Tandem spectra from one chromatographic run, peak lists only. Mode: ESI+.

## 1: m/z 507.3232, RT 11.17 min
507.3264   999
441.2971   233
437.2419   208
505.2874   183
505.3280   153
265.9596   139
188.1089   133
504.3269   132
505.4201   114
231.1150   111
200.1050   105
395.1945   103
166.9728   97
284.2551   97
275.2171   95
199.1043   90
125.0576   84
282.3061   84
400.9028   82
172.0683   78
423.1654   78
459.2941   76
118.0258   74
505.1746   74
366.9963   72
417.7404   72
438.2585   72
135.9194   71

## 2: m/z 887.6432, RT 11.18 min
455.3151   999
456.3141   373
457.3120   155
748.4810   115
270.9854   93
815.5122   88
457.3730   84
270.0200   76
469.3435   73
205.0722   71
427.3064   70
815.5633   70
466.2279   66
480.8577   63
885.3577   63
248.0226   61
315.1562   60
475.3456   58
552.3488   58
198.9499   57
202.9919   57
601.5632   57
691.4589   57
708.8270   57
741.5790   57
762.4946   57
122.0982   56
158.9661   56

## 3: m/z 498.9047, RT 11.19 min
226.9515   999
455.3141   446
362.9276   255
158.9641   181
456.3119   181
175.0144   135
154.8946   122
496.8347   117
294.9885   106
495.2531   104
495.5702   104
136.0470   102
186.0922   102
497.3773   102
289.2009   99
428.2321   97
131.8949   95
303.1154   95
496.3581   93
495.2969   92
356.3185   88
496.4622   88
294.9339   86
83.8946   84
155.0457   84
162.0476   84
227.9524   84
497.3147   83

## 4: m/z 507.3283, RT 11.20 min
507.3273   999
437.2358   130
441.2932   127
304.9750   100
215.0842   80
502.2957   77
129.9915   74
505.3411   73
265.9587   72
269.9578   66
443.2710   62
505.2989   61
412.2440   60
499.3480   60
505.2563   60
505.1403   58
256.2588   57
346.2315   57
123.0431   56
439.3170   56
184.1107   54
505.4196   54
243.1149   53
283.1424   53
464.2451   53
263.1041   52
504.4340   52
227.1724   50

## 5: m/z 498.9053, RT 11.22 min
226.9510   999
455.3117   572
456.3190   281
158.9630   273
497.2953   206
294.9400   125
362.9281   98
497.2378   95
352.2619   93
430.9065   93
173.0769   90
261.1482   90
424.8329   90
266.9678   84
285.3020   84
425.1734   84
457.3166   79
227.9494   77
260.2037   77
428.2271   77
354.6859   74
92.9852   72
396.2384   69
457.3464   67
463.2813   67
496.3698   66
90.9750   64
347.2682   64

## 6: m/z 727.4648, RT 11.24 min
727.4582   999
685.4321   193
226.9501   148
686.4362   103
723.4980   94
164.0095   86
687.4527   81
396.1355   74
459.8847   73
525.8253   73
488.8697   68
685.0266   68
252.9660   66
271.0929   66
725.4469   66
120.9652   65
124.9371   65
309.1407   65
459.2376   65
698.4492   65
599.7575   64
605.2127   64
725.5618   64
283.1519   63
158.9603   61
217.0990   61
587.0493   61
286.1934   60

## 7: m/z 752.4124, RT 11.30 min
709.3813   999
711.3848   578
710.3843   462
712.3779   239
713.3800   177
260.1645   110
683.4467   104
226.9532   97
693.3537   97
694.3497   88
749.4847   85
722.4514   82
711.4625   80
271.1552   77
714.4068   77
750.5143   77
491.9497   76
224.0103   72
563.3865   72
749.0159   72
147.0764   68
720.3992   68
648.1010   66
359.0838   65
529.0358   65
58.0895   64
167.9793   62
178.9873   62

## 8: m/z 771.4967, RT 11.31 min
226.9498   999
498.9004   630
195.0043   332
158.9620   311
566.8843   180
634.8643   171
294.9329   158
702.8654   150
430.9137   146
701.3932   146
767.5660   127
122.1109   125
176.0657   125
766.4399   118
552.3889   114
496.9041   112
301.2053   110
181.1551   106
267.0044   106
769.4520   106
226.1143   103
575.4355   103
135.1152   101
265.9542   99
639.4128   99
768.7139   97
769.5533   97
341.0226   95

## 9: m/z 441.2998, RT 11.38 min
441.2981   999
439.2365   112
438.7826   89
439.3579   85
438.2383   76
406.7194   72
377.6761   66
439.2946   65
361.0092   63
236.9831   59
265.1732   59
439.4596   59
226.9433   58
344.0537   58
215.0838   57
315.0989   57
438.5075   57
404.4274   56
399.2496   51
129.9844   49
371.1632   48
304.9709   46
309.2796   46
315.1540   46
372.1670   46
424.4887   46
228.1086   45
438.3765   45

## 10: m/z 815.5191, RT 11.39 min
815.5151   999
226.9525   170
266.0421   138
749.4942   120
744.2891   118
362.9246   115
270.9826   108
150.1373   99
388.8551   99
248.2164   93
778.5352   91
176.9964   89
651.5804   89
119.0458   86
575.5005   86
467.8179   83
473.9098   83
197.0820   81
244.0803   81
748.5008   81
200.9471   79
314.8694   77
381.2224   77
199.7811   76
336.9290   76
651.4788   76
480.8785   74
588.6945   74

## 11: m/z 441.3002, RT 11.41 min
441.2950   999
438.2410   238
133.0876   129
439.2413   127
234.9625   123
396.4241   115
439.3377   109
375.2550   107
144.0395   105
406.2133   103
420.1987   103
227.2017   93
253.1302   87
271.2006   83
273.2425   83
276.9120   83
295.1892   83
397.9667   83
314.2090   79
371.1614   79
299.1645   75
377.0799   75
179.1388   73
439.0612   72
289.2033   70
311.2885   70
315.1020   70
427.3830   70

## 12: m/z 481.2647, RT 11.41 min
481.2598   999
441.2946   301
442.2979   111
479.2430   96
128.1488   68
446.2823   66
198.9688   65
333.2122   62
345.2389   62
259.1646   55
391.8893   55
337.1316   54
479.3954   54
478.3809   53
478.4636   53
224.0903   50
441.1956   49
240.1358   48
241.2192   48
479.7527   48
325.0545   47
357.1479   46
182.9134   44
413.2614   43
419.3830   39
462.2907   33
478.5657   30

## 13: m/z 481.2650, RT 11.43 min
481.2635   999
441.2952   105
140.0488   104
442.2971   88
398.3362   77
149.0203   74
339.0417   70
209.0139   67
258.1472   67
118.1011   66
275.1801   66
125.0595   61
383.4632   61
170.9709   55
301.1399   55
435.8946   55
444.3010   55
479.2692   55
343.9760   54
223.0612   53
297.1172   51
424.2179   51
443.2693   49
403.9591   47

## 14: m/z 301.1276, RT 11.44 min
301.1273   999
283.1785   124
299.1082   118
232.9784   98
160.9801   96
230.9874   92
299.2199   92
231.0932   83
299.1869   79

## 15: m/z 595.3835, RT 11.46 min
595.3819   999
525.2874   226
226.9490   151
509.2713   107
526.3045   94
158.9646   79
88.0768   72
133.0856   71
592.9171   70
228.2321   68
256.8992   68
593.3662   68
184.8916   67
423.2929   65
512.0544   62
417.9514   61
214.1134   57
294.9301   57
550.5586   57
293.2752   53
342.1744   53
348.2036   53
399.2070   53
289.9455   52
314.2274   52
266.1658   51
352.1465   49
401.9323   49

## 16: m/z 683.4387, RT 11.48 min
683.4348   999
226.9531   60
270.0129   56
511.0549   51
546.9691   51
135.1270   48
262.1169   48
353.0653   47
601.3130   47
463.2929   46
119.0849   45
286.1850   44
681.4302   44
513.2613   43
680.4385   43
681.1317   43
681.5522   43
613.4245   41
311.2854   41
429.9376   41
596.0698   41
325.3158   39
549.8580   39
120.9591   38
150.0641   38
298.9034   38
402.4691   38
544.8724   38

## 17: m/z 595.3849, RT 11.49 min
595.3813   999
525.2846   241
362.9271   106
526.2863   98
461.8936   89
209.0428   86
592.3843   80
120.9858   78
309.9914   73
237.2650   72
395.3083   72
212.2336   70
531.4090   70
310.9275   68
463.0146   68
213.9182   66
284.1673   66
325.0657   66
551.4174   66
126.0695   65
214.1394   65
311.2924   65
226.9490   63
459.9542   63
122.0935   62
298.3086   62
148.9815   59
467.3575   59

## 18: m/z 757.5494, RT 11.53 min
757.5433   999
755.4570   373
226.9494   259
216.9198   140
413.2097   106
430.9167   104
667.7733   104
488.8568   102
158.9692   88
167.9738   83
469.3562   83
693.4614   83
692.4767   81
663.6407   80
496.3229   78
184.0746   76
478.2262   76
584.7991   76
299.1973   75
469.3200   75
551.5109   75
242.9341   73
327.2268   73
415.2049   73
695.0499   73
264.9879   72
732.9860   72
185.9938   70

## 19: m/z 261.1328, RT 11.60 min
261.1314   999
175.0634   26
259.0791   22
259.1572   22
188.0647   20
259.1173   20
212.7846   14
70.8849   12
156.0751   12
81.9142   12
259.1807   12
252.2006   11
187.0592   11
248.2381   11
136.0072   11
149.8813   10
201.1020   10
230.1142   10
120.0813   10
259.2120   10
245.0851   10
247.1890   10
101.9881   10
108.9780   10
133.0854   10
168.0307   10
160.1380   9
242.0978   9

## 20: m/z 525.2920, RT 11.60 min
525.2897   999
522.5986   458
255.9333   160
523.3212   137
286.1831   110
298.1228   108
256.9529   99
189.1277   93
221.1367   93
226.9619   93
521.3204   92
407.2769   90
267.2245   88
388.8469   88
171.0616   83
265.9673   81
450.6694   81
158.9668   79
347.0789   79
401.7586   79
186.0836   77
261.1801   77
523.5945   77
289.1900   75
137.0953   74
509.4231   74
331.1961   72
522.3885   72

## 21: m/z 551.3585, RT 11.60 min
551.3531   999
481.2575   380
391.2203   96
172.0783   90
288.1944   90
228.1986   88
507.3101   88
549.4948   88
127.0386   83
121.0929   82
159.9241   82
296.9285   82
514.3117   82
316.1944   78
478.6815   78
519.8495   78
409.2952   77
369.1863   75
232.1287   74
492.4525   74
270.2743   72
548.3516   72
215.0865   70
549.2698   70
171.0697   69
257.1060   69
417.1537   69
418.0970   69

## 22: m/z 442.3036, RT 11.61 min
442.2993   999
261.1255   801
439.2433   672
210.1112   517
183.0669   482
315.1021   482
212.8513   465
309.0286   422
360.3174   414
372.2281   414
135.0043   379
172.0887   362
405.9970   362
231.0841   353
304.9603   353
307.9872   353
338.0750   353
165.8277   345
300.1738   345
215.0895   336
369.9858   327
440.7557   327
189.9878   319
265.9771   319
399.2381   319
159.9366   310
243.1333   310
275.1087   310

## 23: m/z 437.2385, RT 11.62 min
437.2361   999
404.1472   45
419.3757   42
178.8009   40
134.9974   39
202.0767   36
309.2001   36
346.7011   35
396.4048   35
148.1109   33
219.7484   33
299.1235   32
320.8891   32
245.8490   32
395.6920   32
320.8499   31
218.9645   30
315.1553   30
320.8250   30
428.2641   30
309.1197   29
435.2231   21

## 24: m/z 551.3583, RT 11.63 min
551.3537   999
481.2662   95
298.3566   86
321.1422   81
209.0427   80
288.2367   80
549.3808   80
311.2849   77
485.2820   77
121.0996   74
186.0918   74
518.3312   74
468.2094   72
409.8792   70
394.0157   69
481.8911   69
499.3336   67
79.8973   66
158.9619   66
270.1861   66
286.1765   66
352.9044   66
405.3961   66
164.0339   64
180.0402   64
196.9873   64
453.2706   64
503.2538   64

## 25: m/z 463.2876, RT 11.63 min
463.2935   999
275.1636   191
226.9569   156
367.1555   135
294.1171   130
461.3228   124
397.8837   118
461.2679   118
201.0880   111
149.0254   109
256.8542   107
393.2019   107
294.1648   97
133.0832   93
287.3152   93
312.0019   93
315.1023   90
461.7737   90
261.1513   88
392.1971   88
231.9440   86
419.3105   86
461.2050   86
352.8035   84
395.2291   84
270.9716   82
286.9040   80
460.7908   78

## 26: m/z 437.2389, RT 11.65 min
437.2349   999
320.8716   51
252.8717   50
434.3710   41
165.0956   39
56.9276   36
402.2590   31
163.0287   31
231.1021   31
286.7823   31
371.1729   31
371.2393   31
377.2039   31
417.1697   31
337.1243   30
146.8687   29
406.4419   29
164.9780   28
253.1492   28
311.0814   28
265.9606   27
270.0877   27
369.2005   27
272.0828   26
226.9438   26
385.7689   26
403.0914   26
248.9187   24

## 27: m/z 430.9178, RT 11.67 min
226.9507   999
158.9634   259
415.2531   160
429.3175   160
362.9223   105
429.2418   99
429.2717   95
428.2755   64
90.9800   58
262.3258   58
199.1680   54
311.2953   54
186.1240   52
266.0351   50
407.0275   50
397.2447   49
124.0157   48
293.9937   48
220.9264   47
286.1827   47
354.2319   47
416.2596   47
149.0200   44
298.2770   43
141.1645   42
183.9777   42
387.3530   42
413.2975   42

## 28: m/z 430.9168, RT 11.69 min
226.9517   999
429.3176   142
362.9252   105
158.9635   104
415.2542   86
429.2520   65
227.9574   44
294.9330   44
217.1252   38
94.1283   36
133.0859   36
177.1180   36
228.9596   35
154.0040   33
226.8150   33
306.1392   32
149.0233   30
363.9294   30
366.2903   30
295.9740   30
398.2447   30
312.3009   29
388.0038   29
248.2036   29
145.9058   28
191.0314   27
227.9161   27
259.0750   27

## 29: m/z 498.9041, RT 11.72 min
226.9508   999
158.9635   156
362.9231   107
122.0955   76
455.3127   60
294.9390   54
430.9194   40
497.3399   40
175.0137   37
458.9456   36
456.3174   35
496.4026   35
460.8370   32
218.0641   31
463.7731   31
315.8368   30
91.0459   29
170.7989   29
466.2732   29
270.9815   28
295.9689   28
298.9785   28
197.9820   27
345.9155   27
363.9333   27
450.9007   27
495.2994   27
296.9790   27

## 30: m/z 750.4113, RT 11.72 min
709.3792   999
711.3748   624
710.3790   613
712.3840   509
693.3446   184
474.9247   117
713.3892   111
631.4269   110
748.4880   101
683.4260   84
226.9500   82
711.5122   74
336.7333   73
135.0064   72
480.2973   72
120.9704   69
271.1251   69
748.3642   69
265.2435   66
271.0923   66
327.2286   66
413.2045   66
444.2374   66
653.3171   66
716.9093   65
205.1910   63
476.8934   63
580.3712   63

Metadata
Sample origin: Pseudomonas
MS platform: maXis
Preparation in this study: Bacterial cultures extracted with ethyl acetate or methanol; LC-MS on a maXis qTOF.
Study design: Pseudomonas isolates from human cystic fibrosis lungs were cultured and extracted with ethyl acetate or methanol for metabolomics. Controls are solvent or medium blanks. The design compares extraction solvents across isolates.
Run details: extract: ethyl acetate
Study: Pseudomonas Isolates HumanLung CF
